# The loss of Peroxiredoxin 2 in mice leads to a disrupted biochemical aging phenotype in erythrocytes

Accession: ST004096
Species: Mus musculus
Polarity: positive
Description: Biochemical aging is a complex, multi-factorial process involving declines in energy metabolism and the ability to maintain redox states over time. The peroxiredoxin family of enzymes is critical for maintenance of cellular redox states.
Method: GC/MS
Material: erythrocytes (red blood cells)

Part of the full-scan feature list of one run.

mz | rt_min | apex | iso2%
186.0 | 3.03 | 2.1e7 | -
174.3 | 3.03 | 1.1e6 | -
254.2 | 3.03 | 4.5e5 | -
129.6 | 3.03 | 1.3e6 | -
221.1 | 3.05 | 8.2e7 | 11
205.1 | 3.05 | 6.0e6 | 23
187.3 | 3.05 | 2.8e6 | -
219.2 | 3.05 | 1.8e6 | -
218.0 | 3.05 | 7.4e5 | -
204.1 | 3.05 | 5.5e5 | -
217.1 | 3.05 | 3.6e5 | -
146.2 | 3.11 | 4.2e5 | -
130.1 | 3.11 | 3.8e6 | -
144.1 | 3.11 | 1.3e6 | -
71.9 | 3.12 | 2.5e6 | -
151.1 | 3.14 | 1.5e6 | -
244.1 | 3.14 | 5.8e5 | -
58.1 | 3.15 | 1.2e6 | -
147.1 | 3.17 | 7.6e6 | 8
153.0 | 3.17 | 4.4e6 | -
181.1 | 3.17 | 7.4e5 | -
145.9 | 3.17 | 5.1e5 | -
55.1 | 3.17 | 4.9e5 | -
155.0 | 3.18 | 1.7e6 | 7
146.4 | 3.18 | 9.7e5 | -
66.0 | 3.18 | 8.4e5 | -
131.1 | 3.18 | 7.2e5 | -
152.0 | 3.18 | 4.4e5 | -
89.1 | 3.19 | 9.1e5 | 8
56.1 | 3.19 | 4.0e5 | -
116.1 | 3.20 | 1.0e6 | -
151.0 | 3.28 | 3.9e5 | -
56.1 | 3.29 | 1.0e6 | -
144.1 | 3.29 | 6.0e5 | 12
69.0 | 3.30 | 6.3e5 | -
89.1 | 3.30 | 1.6e6 | 5
204.1 | 3.30 | 6.6e5 | 12
59.1 | 3.31 | 5.7e5 | -
100.1 | 3.31 | 3.7e5 | -
143.1 | 3.35 | 4.9e5 | -
